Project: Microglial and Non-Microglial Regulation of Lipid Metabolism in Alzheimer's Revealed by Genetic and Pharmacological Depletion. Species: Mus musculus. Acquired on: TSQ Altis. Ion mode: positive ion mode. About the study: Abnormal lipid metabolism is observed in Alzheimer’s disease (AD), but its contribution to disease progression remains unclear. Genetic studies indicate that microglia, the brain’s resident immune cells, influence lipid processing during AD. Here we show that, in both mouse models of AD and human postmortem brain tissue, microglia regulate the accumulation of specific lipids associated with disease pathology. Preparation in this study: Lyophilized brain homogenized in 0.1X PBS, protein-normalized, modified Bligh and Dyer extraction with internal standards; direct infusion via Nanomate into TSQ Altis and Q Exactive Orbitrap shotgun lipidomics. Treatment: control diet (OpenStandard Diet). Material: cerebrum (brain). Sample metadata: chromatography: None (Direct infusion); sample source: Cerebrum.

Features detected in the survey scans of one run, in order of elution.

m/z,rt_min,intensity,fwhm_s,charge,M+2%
700.5,0.07,1.5e6,4,-,-
778.6,0.07,1.4e6,7,-,-
704.5,0.07,1.1e6,4,-,-
697.5,0.07,9.9e5,5,-,-
685.7,0.07,8.1e5,6,-,-
944.3,0.07,1.8e5,9,-,-
500.4,0.08,3.0e5,11,-,-
609.6,0.08,2.5e5,10,-,-
987.9,0.08,2.0e5,8,-,-
970.6,0.08,1.9e5,8,-,-
857.7,0.10,7.2e5,7,1,-
862.8,0.10,5.4e5,4,-,-
592.9,0.10,3.5e5,6,-,-
927.3,0.10,2.0e5,6,-,-
995.6,0.10,1.7e5,4,-,-
882.8,0.12,2.3e5,7,-,-
908.9,0.12,2.0e5,5,-,-
635.3,0.13,3.5e5,7,-,-
996.3,0.13,1.8e5,5,-,-
586.7,0.13,1.7e5,8,-,-
537.9,0.15,2.3e5,5,-,-
554.6,0.17,3.3e5,10,-,-
625.0,0.17,2.6e5,9,-,-
641.5,0.17,1.9e5,6,-,-
631.1,0.23,3.1e5,4,-,-
555.6,0.23,2.0e5,8,-,-
561.1,0.25,2.4e5,6,-,-
877.8,0.27,2.6e5,5,-,-
663.6,0.28,3.9e5,5,-,-
556.7,0.28,1.7e5,7,-,-
670.7,0.37,4.3e5,4,-,-
672.1,0.37,1.8e5,7,-,-
584.5,0.40,4.5e5,5,-,-
570.6,0.42,3.9e5,4,-,-
830.5,0.42,3.7e5,4,-,-
637.9,0.42,2.2e5,5,-,-
639.3,0.42,1.8e5,7,1,-
597.0,0.47,3.1e5,4,-,-
940.7,0.48,2.4e5,5,-,-
701.5,0.50,4.6e5,4,-,-
886.7,0.50,2.6e5,5,-,-
505.3,0.52,4.5e5,5,-,-
718.6,0.52,2.9e5,4,-,-
902.7,0.52,1.8e5,5,-,-
835.6,0.53,3.9e5,4,-,-
638.2,0.53,2.5e5,5,1,-
599.9,0.55,2.6e5,5,-,-
597.4,0.58,5.7e5,4,1,-
635.3,0.60,3.9e5,4,-,-
507.4,0.62,3.2e5,6,1,-
621.2,0.62,2.8e5,5,-,-
508.2,0.62,2.7e5,5,-,-
515.8,0.62,1.9e5,10,-,-
513.3,0.63,4.6e5,4,1,-
512.5,0.63,2.7e5,4,-,-
505.4,0.65,6.1e5,4,1,-
645.4,0.65,4.3e5,4,-,-
875.3,0.65,2.1e5,4,-,-
507.2,0.65,2.0e5,5,-,-
874.5,0.65,1.7e5,4,-,-
547.4,0.67,8.0e5,4,-,-
957.7,0.67,1.9e5,4,1,-
623.4,0.67,1.7e5,7,-,-
673.4,0.70,4.7e5,5,-,-
737.6,0.72,4.2e5,4,-,-
659.6,0.72,3.9e5,4,-,-
510.3,0.72,2.5e5,4,-,-
934.6,0.72,2.1e5,4,1,-
661.4,0.72,1.7e5,13,-,-
831.6,0.73,3.8e5,4,1,-
541.3,0.73,2.4e5,7,-,-
592.8,0.75,2.3e5,7,-,-
736.6,0.77,5.9e5,4,-,-
804.6,0.78,5.0e5,5,-,-
599.5,0.80,3.5e5,4,-,-
797.5,0.82,3.5e5,4,-,-
855.7,0.82,2.1e5,4,1,-
509.3,0.83,3.4e5,4,-,-
587.4,0.83,3.4e5,4,-,-
820.6,0.83,3.2e5,7,1,-
685.4,0.83,1.9e5,4,-,-
631.4,0.85,4.6e5,4,-,-
815.7,0.85,2.4e5,6,-,-
613.5,0.87,4.2e5,4,-,-
786.5,0.87,3.7e5,5,-,-
871.5,0.87,2.5e5,7,-,-
515.1,0.87,1.7e5,5,-,-
521.3,0.89,3.7e5,4,-,-
828.5,0.89,2.6e5,6,-,-
623.4,0.89,2.2e5,4,-,-
555.4,0.90,2.7e5,4,-,-
554.6,0.90,2.4e5,4,-,-
898.5,0.90,2.4e5,8,1,-
627.3,0.92,3.5e5,3,-,-
628.4,0.92,2.5e5,5,-,-
728.5,0.92,2.2e5,4,-,-
865.3,0.94,2.0e5,4,-,-
667.6,0.95,3.0e5,7,1,-
749.1,5.02,4.0e5,244,-,-
998.5,5.02,3.6e5,247,1,-
713.0,5.02,2.8e5,248,-,-
678.4,5.02,2.3e5,249,-,-
730.3,5.04,4.2e5,255,-,-
844.5,5.04,3.4e5,261,-,-
719.4,5.04,3.2e5,252,-,-
877.7,5.04,2.9e5,244,-,-
862.7,5.04,2.8e5,257,-,-
972.0,5.04,2.4e5,244,1,-
924.4,5.04,2.2e5,248,-,-
637.0,5.04,2.2e5,248,-,-
944.9,5.04,2.1e5,244,-,-
867.4,5.04,2.0e5,246,-,-
967.3,5.04,2.0e5,245,-,-
953.7,5.04,2.0e5,248,-,-
642.2,5.04,1.7e5,247,-,-
669.5,5.05,4.6e5,246,-,-
857.5,5.05,3.4e5,246,-,-
711.3,5.05,3.3e5,252,-,-
729.7,5.05,3.2e5,247,-,-
937.4,5.05,3.1e5,6,-,-
902.6,5.05,3.0e5,269,-,-
707.7,5.05,2.7e5,245,-,-
673.3,5.05,2.6e5,245,-,-
703.6,5.05,2.6e5,245,-,-
888.8,5.05,2.5e5,245,-,-
868.7,5.05,2.4e5,244,-,-
939.8,5.05,2.4e5,246,1,-
690.4,5.05,2.4e5,271,-,-
931.8,5.05,2.3e5,247,-,-
968.8,5.05,2.1e5,252,-,-
936.7,5.05,2.1e5,249,-,-
987.4,5.05,2.1e5,12,-,-
868.1,5.05,2.1e5,246,-,-
928.7,5.05,2.0e5,245,-,-
923.5,5.05,1.8e5,244,-,-
922.5,5.05,1.8e5,246,-,-
984.7,5.05,1.8e5,246,-,-
657.1,5.05,1.7e5,247,-,-
626.2,5.05,1.7e5,248,-,-
778.6,5.06,1.3e6,275,-,-
651.4,5.06,8.3e5,4,-,-
860.4,5.06,3.8e5,245,-,-
716.0,5.06,2.7e5,245,-,-
941.5,5.06,2.6e5,255,-,-
718.3,5.06,2.6e5,246,-,-
706.5,5.06,2.5e5,251,-,-
985.4,5.06,2.4e5,18,-,-
984.5,5.06,2.4e5,258,-,-
704.7,5.06,2.3e5,248,-,-
648.2,5.06,2.1e5,248,-,-
638.5,5.06,2.0e5,259,-,-
620.8,5.06,2.0e5,246,-,-
909.4,5.06,1.9e5,6,-,-
951.4,5.06,1.9e5,6,1,-
649.0,5.06,1.8e5,247,-,-
873.2,5.06,1.7e5,254,-,-
649.8,5.06,1.7e5,248,-,-
912.7,5.08,7.1e5,3,-,-
731.2,5.08,4.7e5,246,-,-
623.4,5.08,4.2e5,316,-,-
911.6,5.08,3.9e5,256,-,-
621.4,5.08,3.7e5,21,-,-
717.4,5.08,3.5e5,14,-,-
622.5,5.08,3.2e5,4,-,-
941.8,5.08,3.2e5,247,-,-
829.9,5.08,3.2e5,6,-,-
947.8,5.08,2.3e5,250,-,-
960.0,5.08,2.1e5,247,-,-
943.9,5.08,2.1e5,5,-,-
982.4,5.08,2.1e5,248,-,-
919.9,5.08,2.1e5,251,-,-
646.4,5.08,2.0e5,246,-,-
663.5,5.09,4.6e5,6,-,-
998.8,5.09,2.2e5,275,-,-
925.9,5.09,2.1e5,257,-,-
704.0,5.09,2.0e5,247,-,-
993.7,5.09,1.8e5,249,-,-
948.1,5.09,1.7e5,5,-,-
900.6,5.10,5.0e5,100,1,-
997.0,5.10,3.4e5,248,-,-
903.6,5.10,2.6e5,249,-,-
905.6,5.10,2.5e5,304,-,-
938.8,5.10,2.3e5,13,-,-
714.3,5.10,2.2e5,249,-,-
720.2,5.10,2.2e5,251,-,-
942.5,5.10,2.2e5,247,-,-
935.9,5.10,2.1e5,249,-,-
963.7,5.10,2.1e5,273,1,-
863.4,5.10,2.1e5,257,-,-
910.7,5.10,2.0e5,11,-,-
688.6,5.12,6.9e5,13,-,-
748.1,5.12,4.6e5,9,-,-
989.6,5.12,3.8e5,256,-,-
678.6,5.12,3.3e5,10,-,-
884.3,5.12,2.8e5,15,-,-
699.3,5.12,2.7e5,9,-,-
973.6,5.12,2.3e5,19,-,-
639.2,5.12,1.9e5,8,-,-
981.6,5.12,1.8e5,248,-,-
908.3,5.12,1.7e5,11,-,-
